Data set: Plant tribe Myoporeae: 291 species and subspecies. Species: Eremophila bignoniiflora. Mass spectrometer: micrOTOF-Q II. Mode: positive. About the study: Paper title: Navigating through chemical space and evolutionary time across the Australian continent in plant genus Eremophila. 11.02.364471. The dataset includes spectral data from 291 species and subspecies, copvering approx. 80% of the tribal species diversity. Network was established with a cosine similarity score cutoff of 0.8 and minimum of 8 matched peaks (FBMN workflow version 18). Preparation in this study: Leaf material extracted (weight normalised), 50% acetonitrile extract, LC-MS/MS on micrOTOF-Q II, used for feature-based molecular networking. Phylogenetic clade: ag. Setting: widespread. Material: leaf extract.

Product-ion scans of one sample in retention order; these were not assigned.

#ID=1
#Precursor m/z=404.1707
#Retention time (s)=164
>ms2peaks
m/z = 95.0606; abundance = 1660
m/z = 112.0884; abundance = 1516
m/z = 131.0487; abundance = 1017
m/z = 224.1212; abundance = 608
m/z = 242.1297; abundance = 9999
m/z = 243.1322; abundance = 2064
//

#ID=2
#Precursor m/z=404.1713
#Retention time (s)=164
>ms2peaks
m/z = 95.0604; abundance = 1460
m/z = 112.0871; abundance = 1777
m/z = 131.0494; abundance = 1418
m/z = 224.1186; abundance = 509
m/z = 242.1285; abundance = 9999
m/z = 243.1311; abundance = 1588
//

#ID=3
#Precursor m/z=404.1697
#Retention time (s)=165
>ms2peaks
m/z = 95.0607; abundance = 1712
m/z = 112.0869; abundance = 2185
m/z = 131.0527; abundance = 748
m/z = 224.1209; abundance = 403
m/z = 242.1286; abundance = 9999
m/z = 243.1326; abundance = 2062
//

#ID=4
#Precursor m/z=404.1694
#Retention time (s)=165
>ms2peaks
m/z = 95.0611; abundance = 1319
m/z = 112.0863; abundance = 1932
m/z = 131.0496; abundance = 1171
m/z = 224.1187; abundance = 754
m/z = 242.1293; abundance = 9999
m/z = 243.1318; abundance = 1424
//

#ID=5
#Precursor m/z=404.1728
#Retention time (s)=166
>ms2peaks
m/z = 95.0608; abundance = 1329
m/z = 112.0871; abundance = 1478
m/z = 131.0483; abundance = 1060
m/z = 224.1215; abundance = 592
m/z = 242.1289; abundance = 9999
m/z = 243.1307; abundance = 1684
//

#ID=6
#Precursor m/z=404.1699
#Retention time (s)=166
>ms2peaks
m/z = 95.0603; abundance = 1643
m/z = 112.0876; abundance = 2254
m/z = 131.0498; abundance = 1262
m/z = 224.1176; abundance = 893
m/z = 242.1292; abundance = 9999
m/z = 243.1308; abundance = 1817
//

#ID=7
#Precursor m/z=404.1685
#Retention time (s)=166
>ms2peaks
m/z = 95.0602; abundance = 1411
m/z = 112.0866; abundance = 1789
m/z = 131.0500; abundance = 1139
m/z = 224.1205; abundance = 542
m/z = 242.1293; abundance = 9999
m/z = 243.1332; abundance = 1595
//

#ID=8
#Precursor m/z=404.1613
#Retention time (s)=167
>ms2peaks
m/z = 95.0615; abundance = 1279
m/z = 112.0872; abundance = 2049
m/z = 131.0503; abundance = 1034
m/z = 224.1198; abundance = 693
m/z = 242.1298; abundance = 9999
m/z = 243.1336; abundance = 1089
//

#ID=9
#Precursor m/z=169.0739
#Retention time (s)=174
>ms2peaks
m/z = 65.0391; abundance = 3706
m/z = 67.0543; abundance = 6552
m/z = 71.0469; abundance = 984
m/z = 77.0383; abundance = 592
m/z = 79.0538; abundance = 1509
m/z = 81.0676; abundance = 4499
m/z = 83.0509; abundance = 4270
m/z = 84.0557; abundance = 506
m/z = 93.0332; abundance = 1518
m/z = 93.0691; abundance = 726
m/z = 95.0507; abundance = 496
m/z = 95.0869; abundance = 2120
m/z = 105.0673; abundance = 1948
m/z = 107.0505; abundance = 640
m/z = 109.0656; abundance = 783
m/z = 111.0441; abundance = 9999
m/z = 112.0501; abundance = 1079
m/z = 123.0825; abundance = 926
//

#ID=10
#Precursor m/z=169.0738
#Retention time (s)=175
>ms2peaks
m/z = 65.0377; abundance = 2197
m/z = 67.0544; abundance = 5634
m/z = 68.0544; abundance = 497
m/z = 77.0413; abundance = 724
m/z = 79.0535; abundance = 2468
m/z = 81.0698; abundance = 3449
m/z = 83.0486; abundance = 5234
m/z = 91.0546; abundance = 583
m/z = 93.0336; abundance = 1142
m/z = 95.0853; abundance = 1885
m/z = 103.0545; abundance = 430
m/z = 105.0688; abundance = 1148
m/z = 109.0637; abundance = 724
m/z = 111.0435; abundance = 9999
m/z = 112.0431; abundance = 522
m/z = 123.0807; abundance = 1400
m/z = 133.0634; abundance = 411
//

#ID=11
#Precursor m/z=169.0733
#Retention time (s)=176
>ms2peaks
m/z = 65.0378; abundance = 2968
m/z = 67.0543; abundance = 5746
m/z = 68.0561; abundance = 565
m/z = 79.0541; abundance = 1955
m/z = 81.0688; abundance = 3752
m/z = 82.0721; abundance = 401
m/z = 83.0499; abundance = 3762
m/z = 84.0537; abundance = 627
m/z = 91.0552; abundance = 1125
m/z = 93.0353; abundance = 1565
m/z = 93.0677; abundance = 502
m/z = 95.0847; abundance = 2163
m/z = 105.0709; abundance = 1883
m/z = 109.0673; abundance = 468
m/z = 111.0441; abundance = 9999
m/z = 112.0481; abundance = 642
m/z = 123.0788; abundance = 623
//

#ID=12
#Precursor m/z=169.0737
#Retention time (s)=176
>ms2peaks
m/z = 65.0378; abundance = 2088
m/z = 67.0542; abundance = 6176
m/z = 71.0504; abundance = 414
m/z = 79.0532; abundance = 2536
m/z = 81.0697; abundance = 3950
m/z = 83.0486; abundance = 5683
m/z = 91.0539; abundance = 768
m/z = 93.0327; abundance = 1011
m/z = 93.0704; abundance = 589
m/z = 95.0852; abundance = 2190
m/z = 103.0533; abundance = 433
m/z = 105.0704; abundance = 1618
m/z = 109.0643; abundance = 813
m/z = 111.0441; abundance = 9999
m/z = 112.0499; abundance = 601
m/z = 123.0824; abundance = 962
//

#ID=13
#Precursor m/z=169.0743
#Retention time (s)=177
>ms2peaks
m/z = 65.0394; abundance = 1780
m/z = 67.0547; abundance = 8315
m/z = 71.0497; abundance = 516
m/z = 77.0391; abundance = 811
m/z = 79.0531; abundance = 2391
m/z = 80.0591; abundance = 470
m/z = 81.0694; abundance = 4148
m/z = 83.0493; abundance = 5336
m/z = 91.0546; abundance = 765
m/z = 93.0328; abundance = 1738
m/z = 93.0715; abundance = 428
m/z = 95.0845; abundance = 2483
m/z = 105.0698; abundance = 1843
m/z = 109.0657; abundance = 1069
m/z = 111.0448; abundance = 9999
m/z = 112.0496; abundance = 549
//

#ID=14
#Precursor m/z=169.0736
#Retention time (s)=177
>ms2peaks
m/z = 65.0387; abundance = 2185
m/z = 67.0544; abundance = 5971
m/z = 71.0474; abundance = 811
m/z = 77.0397; abundance = 672
m/z = 79.0531; abundance = 2173
m/z = 81.0697; abundance = 3100
m/z = 83.0495; abundance = 4174
m/z = 91.0545; abundance = 498
m/z = 93.0334; abundance = 1559
m/z = 93.0679; abundance = 742
m/z = 95.0854; abundance = 2261
m/z = 98.0402; abundance = 443
m/z = 105.0704; abundance = 1576
m/z = 109.0641; abundance = 620
m/z = 111.0447; abundance = 9999
m/z = 112.0473; abundance = 533
m/z = 123.0807; abundance = 571
//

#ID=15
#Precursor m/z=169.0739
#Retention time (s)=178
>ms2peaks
m/z = 65.0393; abundance = 1802
m/z = 67.0540; abundance = 5615
m/z = 77.0377; abundance = 452
m/z = 79.0534; abundance = 1786
m/z = 81.0698; abundance = 3239
m/z = 83.0492; abundance = 3681
m/z = 91.0553; abundance = 1082
m/z = 93.0326; abundance = 1351
m/z = 95.0855; abundance = 1636
m/z = 105.0717; abundance = 922
m/z = 109.0649; abundance = 727
m/z = 111.0442; abundance = 9999
m/z = 112.0461; abundance = 610
m/z = 123.0807; abundance = 549
//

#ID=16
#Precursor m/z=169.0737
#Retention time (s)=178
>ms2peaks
m/z = 65.0396; abundance = 2357
m/z = 67.0543; abundance = 6738
m/z = 68.9948; abundance = 439
m/z = 71.0494; abundance = 570
m/z = 77.0368; abundance = 790
m/z = 79.0542; abundance = 2876
m/z = 81.0692; abundance = 4067
m/z = 83.0489; abundance = 5034
m/z = 91.0550; abundance = 1144
m/z = 93.0330; abundance = 1802
m/z = 93.0710; abundance = 426
m/z = 95.0861; abundance = 2203
m/z = 98.0375; abundance = 439
m/z = 105.0696; abundance = 1808
m/z = 109.0660; abundance = 849
m/z = 111.0447; abundance = 9999
m/z = 112.0475; abundance = 429
m/z = 123.0800; abundance = 1059
//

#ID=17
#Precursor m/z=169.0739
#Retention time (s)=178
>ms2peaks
m/z = 65.0386; abundance = 2737
m/z = 67.0548; abundance = 6786
m/z = 79.0533; abundance = 3159
m/z = 81.0697; abundance = 4133
m/z = 83.0492; abundance = 5493
m/z = 91.0530; abundance = 860
m/z = 93.0332; abundance = 1572
m/z = 93.0692; abundance = 712
m/z = 95.0482; abundance = 484
m/z = 95.0865; abundance = 2324
m/z = 105.0690; abundance = 1144
m/z = 109.0667; abundance = 757
m/z = 111.0444; abundance = 9999
m/z = 112.0486; abundance = 643
m/z = 123.0799; abundance = 994
//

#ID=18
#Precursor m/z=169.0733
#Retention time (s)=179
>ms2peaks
m/z = 65.0382; abundance = 2568
m/z = 67.0540; abundance = 7006
m/z = 71.0487; abundance = 584
m/z = 79.0534; abundance = 2008
m/z = 81.0701; abundance = 3413
m/z = 83.0491; abundance = 4694
m/z = 91.0531; abundance = 699
m/z = 93.0350; abundance = 1260
m/z = 93.0705; abundance = 530
m/z = 95.0844; abundance = 2015
m/z = 98.0401; abundance = 466
m/z = 103.0516; abundance = 433
m/z = 105.0715; abundance = 1423
m/z = 109.0652; abundance = 732
m/z = 111.0442; abundance = 9999
m/z = 112.0461; abundance = 603
m/z = 123.0812; abundance = 726
//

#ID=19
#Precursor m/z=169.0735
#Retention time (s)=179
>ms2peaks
m/z = 65.0389; abundance = 2605
m/z = 67.0539; abundance = 7382
m/z = 77.0396; abundance = 651
m/z = 79.0549; abundance = 2461
m/z = 81.0687; abundance = 3806
m/z = 83.0481; abundance = 5053
m/z = 91.0540; abundance = 801
m/z = 93.0341; abundance = 1982
m/z = 93.0689; abundance = 788
m/z = 95.0863; abundance = 1131
m/z = 105.0704; abundance = 1288
m/z = 109.0650; abundance = 722
m/z = 111.0440; abundance = 9999
m/z = 112.0464; abundance = 609
m/z = 123.0804; abundance = 837
//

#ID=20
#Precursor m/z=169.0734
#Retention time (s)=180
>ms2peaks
m/z = 65.0393; abundance = 2287
m/z = 67.0537; abundance = 6703
m/z = 71.0485; abundance = 622
m/z = 77.0375; abundance = 552
m/z = 79.0542; abundance = 2400
m/z = 81.0692; abundance = 3313
m/z = 83.0483; abundance = 5141
m/z = 91.0555; abundance = 803
m/z = 93.0328; abundance = 1529
m/z = 93.0705; abundance = 699
m/z = 95.0852; abundance = 1913
m/z = 105.0699; abundance = 1278
m/z = 109.0653; abundance = 598
m/z = 111.0440; abundance = 9999
m/z = 112.0473; abundance = 400
m/z = 123.0804; abundance = 909
//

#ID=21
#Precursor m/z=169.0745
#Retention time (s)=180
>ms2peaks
m/z = 65.0380; abundance = 2391
m/z = 67.0545; abundance = 6537
m/z = 68.0552; abundance = 497
m/z = 77.0380; abundance = 742
m/z = 79.0544; abundance = 2597
m/z = 81.0327; abundance = 409
m/z = 81.0694; abundance = 3774
m/z = 83.0485; abundance = 4655
m/z = 91.0553; abundance = 1110
m/z = 93.0348; abundance = 1140
m/z = 93.0718; abundance = 592
m/z = 95.0853; abundance = 2016
m/z = 105.0698; abundance = 1274
m/z = 109.0635; abundance = 939
m/z = 111.0445; abundance = 9999
m/z = 112.0484; abundance = 976
m/z = 123.0806; abundance = 666
//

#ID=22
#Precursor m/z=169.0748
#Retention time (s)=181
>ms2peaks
m/z = 65.0385; abundance = 2336
m/z = 67.0546; abundance = 6728
m/z = 71.0508; abundance = 431
m/z = 77.0364; abundance = 692
m/z = 79.0542; abundance = 3210
m/z = 81.0695; abundance = 3791
m/z = 83.0488; abundance = 4641
m/z = 91.0554; abundance = 773
m/z = 93.0329; abundance = 1741
m/z = 93.0695; abundance = 493
m/z = 95.0866; abundance = 1736
m/z = 105.0699; abundance = 1359
m/z = 109.0660; abundance = 633
m/z = 111.0442; abundance = 9999
m/z = 123.0796; abundance = 661
//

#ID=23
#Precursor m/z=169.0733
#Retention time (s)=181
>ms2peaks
m/z = 65.0383; abundance = 2502
m/z = 67.0537; abundance = 5707
m/z = 77.0383; abundance = 600
m/z = 79.0545; abundance = 2091
m/z = 81.0692; abundance = 3210
m/z = 83.0499; abundance = 3999
m/z = 91.0552; abundance = 591
m/z = 93.0326; abundance = 983
m/z = 95.0478; abundance = 497
m/z = 95.0849; abundance = 1905
m/z = 105.0708; abundance = 1344
m/z = 109.0651; abundance = 760
m/z = 111.0437; abundance = 9999
m/z = 112.0489; abundance = 651
m/z = 123.0819; abundance = 582
//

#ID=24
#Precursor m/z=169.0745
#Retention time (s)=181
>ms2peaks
m/z = 65.0395; abundance = 3623
m/z = 67.0547; abundance = 6078
m/z = 77.0393; abundance = 567
m/z = 79.0539; abundance = 2722
m/z = 81.0706; abundance = 3347
m/z = 83.0499; abundance = 5263
m/z = 85.0637; abundance = 412
m/z = 91.0531; abundance = 835
m/z = 93.0342; abundance = 1699
m/z = 93.0687; abundance = 776
m/z = 95.0502; abundance = 423
m/z = 95.0861; abundance = 2129
m/z = 98.0375; abundance = 431
m/z = 105.0715; abundance = 1535
m/z = 109.0638; abundance = 532
m/z = 111.0443; abundance = 9999
m/z = 112.0451; abundance = 559
m/z = 123.0824; abundance = 781
//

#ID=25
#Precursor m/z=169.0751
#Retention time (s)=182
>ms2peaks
m/z = 65.0383; abundance = 2459
m/z = 67.0545; abundance = 7035
m/z = 71.0481; abundance = 422
m/z = 77.0379; abundance = 557
m/z = 79.0543; abundance = 2441
m/z = 81.0695; abundance = 3657
m/z = 83.0488; abundance = 5820
m/z = 91.0553; abundance = 585
m/z = 93.0329; abundance = 2464
m/z = 93.0696; abundance = 503
m/z = 95.0505; abundance = 410
m/z = 95.0848; abundance = 2392
m/z = 105.0685; abundance = 1763
m/z = 111.0442; abundance = 9999
m/z = 112.0456; abundance = 710
m/z = 123.0823; abundance = 643
//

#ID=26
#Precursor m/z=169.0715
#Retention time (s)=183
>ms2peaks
m/z = 65.0386; abundance = 2063
m/z = 67.0543; abundance = 6381
m/z = 71.0493; abundance = 711
m/z = 79.0546; abundance = 1576
m/z = 81.0701; abundance = 3130
m/z = 83.0491; abundance = 3994
m/z = 91.0540; abundance = 1093
m/z = 93.0334; abundance = 2629
m/z = 93.0712; abundance = 613
m/z = 95.0849; abundance = 2184
m/z = 103.0529; abundance = 422
m/z = 105.0705; abundance = 1814
m/z = 109.0634; abundance = 525
m/z = 111.0442; abundance = 9999
m/z = 112.0459; abundance = 603
m/z = 123.0820; abundance = 1003
//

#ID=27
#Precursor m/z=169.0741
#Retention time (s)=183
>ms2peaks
m/z = 65.0394; abundance = 2457
m/z = 67.0547; abundance = 6000
m/z = 71.0478; abundance = 536
m/z = 77.0380; abundance = 738
m/z = 79.0546; abundance = 1983
m/z = 81.0695; abundance = 4157
m/z = 83.0495; abundance = 5068
m/z = 91.0548; abundance = 492
m/z = 93.0349; abundance = 1686
m/z = 93.0662; abundance = 492
m/z = 95.0488; abundance = 512
m/z = 95.0864; abundance = 1678
m/z = 105.0706; abundance = 1699
m/z = 109.0651; abundance = 723
m/z = 111.0452; abundance = 9999
m/z = 112.0484; abundance = 561
m/z = 123.0802; abundance = 820
//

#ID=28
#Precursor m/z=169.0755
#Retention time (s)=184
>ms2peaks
m/z = 65.0376; abundance = 3315
m/z = 67.0538; abundance = 6122
m/z = 68.0578; abundance = 444
m/z = 71.0494; abundance = 553
m/z = 77.0388; abundance = 595
m/z = 79.0543; abundance = 2284
m/z = 81.0696; abundance = 2780
m/z = 83.0496; abundance = 4458
m/z = 84.0534; abundance = 471
m/z = 91.0545; abundance = 948
m/z = 93.0332; abundance = 1533
m/z = 93.0698; abundance = 489
m/z = 95.0861; abundance = 1565
m/z = 105.0686; abundance = 1560
m/z = 109.0655; abundance = 834
m/z = 111.0438; abundance = 9999
m/z = 112.0508; abundance = 457
m/z = 123.0808; abundance = 736
//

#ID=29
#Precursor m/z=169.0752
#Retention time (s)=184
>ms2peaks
m/z = 65.0387; abundance = 2593
m/z = 67.0543; abundance = 5605
m/z = 71.0494; abundance = 476
m/z = 77.0390; abundance = 1095
m/z = 79.0543; abundance = 2369
m/z = 81.0699; abundance = 3969
m/z = 83.0494; abundance = 4072
m/z = 91.0528; abundance = 884
m/z = 93.0330; abundance = 1409
m/z = 93.0690; abundance = 431
m/z = 95.0849; abundance = 2009
m/z = 105.0709; abundance = 1437
m/z = 109.0652; abundance = 654
m/z = 111.0448; abundance = 9999
m/z = 112.0471; abundance = 474
m/z = 123.0805; abundance = 588
//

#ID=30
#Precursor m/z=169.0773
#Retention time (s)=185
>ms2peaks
m/z = 65.0390; abundance = 2417
m/z = 67.0540; abundance = 5820
m/z = 71.0498; abundance = 657
m/z = 77.0399; abundance = 609
m/z = 79.0546; abundance = 2329
m/z = 81.0691; abundance = 3640
m/z = 83.0496; abundance = 4870
m/z = 91.0563; abundance = 599
m/z = 93.0336; abundance = 884
m/z = 93.0683; abundance = 589
m/z = 95.0869; abundance = 1627
m/z = 103.0527; abundance = 432
m/z = 105.0724; abundance = 1507
m/z = 109.0664; abundance = 717
m/z = 111.0448; abundance = 9999
m/z = 112.0511; abundance = 566
m/z = 123.0811; abundance = 1016
//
